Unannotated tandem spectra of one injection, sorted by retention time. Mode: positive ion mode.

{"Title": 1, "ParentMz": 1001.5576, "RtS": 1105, "mz": [1001.5554, 368.4253, 423.3771, 479.4393, 369.4288, 227.1571, 89.0605], "intensity": [100, 23, 3, 1, 1, 1, 1]}

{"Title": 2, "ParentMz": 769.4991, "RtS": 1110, "mz": [195.0033, 368.4253, 575.5040, 579.5254, 72.0817, 443.2402, 369.4292, 597.4858, 576.5081], "intensity": [100, 44, 10, 9, 5, 5, 5, 5, 4]}

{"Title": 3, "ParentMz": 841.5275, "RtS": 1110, "mz": [368.4254, 841.5308, 369.4289, 437.3934, 184.0745, 423.3757], "intensity": [100, 44, 30, 6, 5, 4]}

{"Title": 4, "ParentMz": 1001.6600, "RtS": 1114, "mz": [368.4252, 423.3769, 479.4380, 424.3779, 437.3922, 227.1573, 369.4291, 395.2640, 495.4352, 89.0604, 480.4432, 259.1697, 381.3299, 92.0484, 501.3553, 496.4363, 438.3954, 577.5165, 96.9957], "intensity": [100, 76, 41, 23, 21, 21, 16, 14, 13, 13, 13, 12, 6, 6, 5, 5, 5, 5, 4]}

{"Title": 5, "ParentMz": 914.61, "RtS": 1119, "mz": [914.6132, 423.3750, 437.3915, 69.0456, 381.3301, 259.1693, 92.0408, 227.1577, 184.0736, 312.3250, 438.3970, 479.4352, 375.1975, 390.3023, 756.2693, 108.1124, 424.3788, 284.2973, 202.9019], "intensity": [100, 16, 15, 10, 10, 7, 6, 4, 3, 3, 3, 2, 2, 2, 2, 2, 2, 2, 2]}

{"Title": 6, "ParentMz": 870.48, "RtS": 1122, "mz": [437.3932, 381.3299, 438.3951, 92.0412, 423.3774, 184.0740, 69.0457, 862.6438, 543.3425, 655.5312, 151.0972, 495.5610, 235.8042, 190.1889, 226.0293, 88.0718, 60.9157, 81.9659], "intensity": [100, 45, 37, 36, 28, 15, 15, 11, 10, 9, 9, 8, 8, 8, 7, 7, 7, 6]}

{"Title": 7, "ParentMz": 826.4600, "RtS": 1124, "mz": [437.3946, 381.3328, 341.2667, 69.0456, 89.0606, 151.0977], "intensity": [100, 54, 44, 37, 33, 32]}

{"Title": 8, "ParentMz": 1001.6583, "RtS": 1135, "mz": [1001.6616, 423.3767, 479.4397, 227.1574, 424.3800, 437.3940, 480.4447, 105.0342, 259.1703, 495.4345, 92.0406, 455.3500, 438.3977, 477.4289, 461.4335, 511.3418, 381.3330, 496.4395], "intensity": [100, 13, 6, 3, 3, 3, 2, 1, 1, 1, 1, 1, 1, 1, 1, 1, 1, 1]}

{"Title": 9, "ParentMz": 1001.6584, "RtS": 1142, "mz": [1001.6636, 423.3768, 479.4386, 424.3814, 227.1577, 437.3940, 495.4376, 96.9960, 480.4449, 410.4750, 259.1701, 381.3322, 438.3923, 455.3510, 311.1273, 95.0865, 496.4394], "intensity": [100, 25, 11, 6, 5, 5, 4, 3, 3, 3, 2, 2, 2, 1, 1, 1, 1]}

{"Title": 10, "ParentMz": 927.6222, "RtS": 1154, "mz": [927.6245, 437.3923, 381.3299, 438.3953, 423.3764, 521.2931, 69.0454, 812.7911, 382.3332, 479.4407, 259.1693, 424.3815, 437.2997, 227.1586, 312.3273, 96.9959, 522.2990, 828.7730, 846.7856], "intensity": [100, 100, 35, 31, 20, 16, 12, 10, 9, 8, 7, 6, 6, 5, 5, 5, 5, 5, 4]}

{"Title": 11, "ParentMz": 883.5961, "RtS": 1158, "mz": [883.5972, 385.2926, 423.3768, 437.3919, 381.3281, 386.2978, 69.0456, 477.4258, 479.4418, 424.3803, 521.2958, 438.3968, 477.3392], "intensity": [100, 42, 11, 8, 6, 6, 5, 4, 3, 3, 3, 3, 3]}

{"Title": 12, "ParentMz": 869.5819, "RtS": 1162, "mz": [869.5831, 437.3922, 381.3294, 438.3947, 423.3785, 69.0457, 382.3339, 385.2940, 439.3955, 89.0606], "intensity": [100, 60, 21, 20, 7, 7, 5, 4, 3, 3]}

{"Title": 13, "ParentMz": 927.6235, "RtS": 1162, "mz": [927.6249, 437.3922, 381.3296, 438.3953, 423.3769, 69.0455, 812.7864, 382.3323, 424.3790, 437.3085, 846.7891, 479.4394, 521.2982, 495.4370], "intensity": [100, 81, 29, 19, 12, 11, 9, 8, 6, 4, 4, 4, 4, 4]}

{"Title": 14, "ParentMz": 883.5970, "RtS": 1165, "mz": [883.5964, 423.3766, 227.1574, 424.3792, 69.0456, 437.3934, 479.4404, 385.2921, 381.3291, 317.2867, 480.4438, 427.2472, 237.1124, 228.1603], "intensity": [100, 50, 14, 12, 8, 8, 8, 7, 3, 3, 2, 2, 2, 2]}

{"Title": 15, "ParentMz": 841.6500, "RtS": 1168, "mz": [437.3923, 381.3294, 438.3950, 423.3761, 341.2654, 69.0455, 382.3322, 227.1569, 427.2401, 479.4397], "intensity": [100, 41, 28, 13, 11, 11, 10, 5, 4, 4]}

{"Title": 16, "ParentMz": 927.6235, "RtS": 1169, "mz": [927.6241, 437.3922, 381.3298, 438.3954, 423.3767, 69.0456, 382.3313, 259.1701, 812.7819, 424.3761, 828.7693, 227.1582, 437.3000, 495.4351, 427.2479, 846.7836], "intensity": [100, 46, 15, 11, 7, 6, 4, 4, 4, 3, 3, 2, 2, 2, 2, 2]}

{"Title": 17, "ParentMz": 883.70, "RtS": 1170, "mz": [423.3766, 227.1576, 424.3800, 479.4394, 69.0455, 317.2873, 427.2446, 437.3932, 480.4422], "intensity": [100, 29, 25, 17, 15, 5, 5, 5, 5]}

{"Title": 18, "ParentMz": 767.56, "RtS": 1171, "mz": [577.5184, 578.5225, 579.5246, 184.0737, 312.3621, 95.0847, 265.2528, 427.2441, 109.1000, 239.2376, 83.0848, 123.1155, 81.0693, 341.2661, 97.1003], "intensity": [100, 62, 14, 11, 9, 8, 8, 7, 7, 6, 5, 5, 5, 4, 4]}

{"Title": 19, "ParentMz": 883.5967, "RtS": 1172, "mz": [883.5969, 423.3766, 227.1575, 424.3794, 479.4388, 69.0456, 427.2450, 437.3929, 480.4414, 317.2858], "intensity": [100, 80, 22, 19, 13, 12, 4, 4, 3, 3]}

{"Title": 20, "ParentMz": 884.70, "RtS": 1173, "mz": [423.3764, 424.3791, 227.1573, 69.0455, 479.4384, 425.3775, 427.2470, 437.3925, 480.4429, 228.1603], "intensity": [100, 36, 31, 23, 15, 8, 8, 8, 6, 5]}

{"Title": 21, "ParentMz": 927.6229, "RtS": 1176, "mz": [927.6232, 437.3923, 381.3299, 438.3960, 423.3756, 69.0456, 382.3337, 812.7889, 437.3001, 846.7833, 424.3785, 828.7733, 259.1704, 227.1582], "intensity": [100, 17, 6, 5, 2, 2, 2, 1, 1, 1, 1, 1, 1, 1]}

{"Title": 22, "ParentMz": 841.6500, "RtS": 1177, "mz": [437.3922, 381.3297, 438.3948, 69.0455, 382.3318, 423.3769, 427.2439], "intensity": [100, 41, 27, 10, 9, 7, 5]}

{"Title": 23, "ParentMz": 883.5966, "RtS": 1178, "mz": [883.5965, 423.3766, 227.1576, 479.4398, 424.3789, 69.0456, 427.2430, 437.3946, 317.2883], "intensity": [100, 29, 10, 5, 5, 5, 2, 2, 1]}

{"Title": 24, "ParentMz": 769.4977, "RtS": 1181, "mz": [195.0032, 769.4954, 575.5051, 579.5255, 72.0816, 597.4868], "intensity": [100, 15, 9, 8, 5, 4]}

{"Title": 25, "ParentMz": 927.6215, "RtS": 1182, "mz": [927.6230, 437.3922, 381.3275, 438.3939, 423.3772, 69.0456, 382.3341, 812.7892, 92.0411, 437.3034], "intensity": [100, 14, 3, 3, 1, 1, 1, 1, 1, 1]}

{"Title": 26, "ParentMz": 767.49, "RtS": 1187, "mz": [767.4942, 577.5182, 578.5226, 579.5274, 184.0735, 265.2527, 95.0846, 239.2373, 83.0849, 312.3617, 109.1001, 81.0693, 97.1003, 71.0852], "intensity": [100, 53, 31, 7, 6, 4, 4, 3, 3, 3, 3, 3, 2, 2]}

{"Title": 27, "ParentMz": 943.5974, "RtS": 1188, "mz": [943.5986, 437.3923, 438.3955, 423.3770, 381.3298, 439.3985, 69.0455, 382.3324, 537.2922, 479.4413, 424.3797, 227.1582, 92.0414, 131.0706, 884.6041, 419.3158], "intensity": [100, 52, 48, 18, 15, 11, 10, 8, 6, 5, 5, 4, 3, 3, 2, 2]}

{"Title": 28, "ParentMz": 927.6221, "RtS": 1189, "mz": [927.6235, 437.3923, 438.3952, 381.3297, 423.3783, 812.7915, 69.0456], "intensity": [100, 13, 3, 2, 1, 1, 1]}

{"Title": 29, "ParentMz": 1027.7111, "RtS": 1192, "mz": [1027.7119, 537.2890, 538.2918, 423.3783, 92.0480, 437.3945], "intensity": [100, 51, 10, 3, 3, 2]}

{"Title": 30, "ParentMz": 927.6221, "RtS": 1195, "mz": [927.6232, 437.3924, 438.3944, 519.2252, 812.7848, 381.3274, 667.2750, 575.2850, 423.3779, 520.2278, 828.7701, 437.2979, 69.0455, 846.7804, 723.3376, 312.3257, 415.1754], "intensity": [100, 16, 4, 2, 2, 2, 2, 1, 1, 1, 1, 1, 1, 1, 1, 1, 1]}

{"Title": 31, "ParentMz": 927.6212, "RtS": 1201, "mz": [927.6234, 437.3923, 438.3952, 87.0446, 812.7870, 846.7792, 423.3748, 381.3314, 828.7693, 437.2953], "intensity": [100, 16, 4, 2, 2, 1, 1, 1, 1, 1]}

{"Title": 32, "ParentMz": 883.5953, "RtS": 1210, "mz": [883.5966, 423.3767, 227.1582, 424.3788, 69.0456, 479.4397, 437.3937], "intensity": [100, 12, 3, 2, 2, 1, 1]}

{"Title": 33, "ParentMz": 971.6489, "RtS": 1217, "mz": [971.6495, 423.3763, 424.3795, 479.4401, 480.4438, 227.1584, 92.0416, 69.0457, 425.3801, 399.1795, 437.3911, 481.3755, 479.3529, 438.3981, 481.4453, 480.3582, 259.1708, 463.3557, 177.1293, 307.7836, 355.1564, 620.5952, 565.3364, 461.4349, 580.1249, 239.0452, 97.0649, 112.0878], "intensity": [100, 12, 7, 5, 4, 4, 3, 3, 2, 2, 2, 1, 1, 1, 1, 1, 1, 1, 1, 1, 1, 1, 1, 1, 1, 1, 1, 1]}

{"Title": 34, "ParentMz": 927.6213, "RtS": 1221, "mz": [927.6226, 437.3923, 438.3957, 812.7879, 312.3263, 423.3773, 437.2901, 828.7723, 846.7785, 259.1703, 424.3807, 92.0410], "intensity": [100, 31, 7, 5, 2, 2, 2, 2, 2, 2, 2, 2]}

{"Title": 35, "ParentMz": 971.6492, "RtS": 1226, "mz": [971.6498, 423.3770, 424.3793, 480.4432, 69.0454, 227.1572, 479.4404, 437.3940, 425.3803, 480.3571, 481.3664, 479.3552, 399.1809, 481.4480, 92.0487, 507.4712, 228.1637, 477.4294, 541.3370, 355.1525, 956.6147], "intensity": [100, 23, 15, 9, 9, 8, 6, 5, 5, 4, 4, 4, 4, 3, 2, 1, 1, 1, 1, 1, 1]}

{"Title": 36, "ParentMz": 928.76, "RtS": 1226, "mz": [437.3920, 438.3952, 812.7852, 423.3775, 312.3273, 813.7889, 439.3933, 284.2952, 794.7814, 69.0455, 294.3172], "intensity": [100, 43, 19, 12, 11, 10, 8, 6, 5, 5, 5]}

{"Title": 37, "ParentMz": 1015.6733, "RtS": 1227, "mz": [1015.6755, 423.3759, 437.3918, 92.0413, 543.3497, 541.3391, 455.3486, 311.1262, 259.1698, 424.3776, 438.5056, 438.3930, 96.9959, 312.3618, 227.1586, 399.1788, 495.4344, 479.4416, 506.3037, 495.3460, 393.8879, 358.2726, 171.8830, 81.0711, 228.1649, 164.8144, 123.8319, 79.0553], "intensity": [100, 10, 9, 6, 6, 6, 6, 5, 3, 3, 3, 3, 2, 2, 2, 2, 2, 2, 2, 2, 2, 2, 1, 1, 1, 1, 1, 1]}

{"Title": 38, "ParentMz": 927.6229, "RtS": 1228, "mz": [927.6240, 437.3923, 438.3958, 812.7865, 423.3763, 828.7737, 312.3265, 846.7756], "intensity": [100, 63, 17, 7, 4, 4, 3, 3]}

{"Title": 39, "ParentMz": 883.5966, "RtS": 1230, "mz": [883.5969, 423.3765, 424.3793, 227.1578, 355.2823, 69.0455, 437.3933, 479.4413, 259.1698, 427.2459, 184.0735, 784.7490], "intensity": [100, 29, 8, 7, 6, 4, 3, 3, 2, 1, 1, 1]}

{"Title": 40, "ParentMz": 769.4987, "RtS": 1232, "mz": [195.0031, 769.4948, 575.5029, 579.5261, 355.2229, 597.4856, 427.2825, 576.5071, 72.0816], "intensity": [100, 10, 9, 7, 6, 5, 5, 4, 4]}

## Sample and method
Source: Nostoc punctiforme
MS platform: Q Exactive
Preparation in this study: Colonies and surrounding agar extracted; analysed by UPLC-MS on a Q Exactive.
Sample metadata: strain: ATCC 29133 (PCC 73102); genotype: pks2 knockout
Study: Nostoc punctiforme ATCC 29133
MassIVE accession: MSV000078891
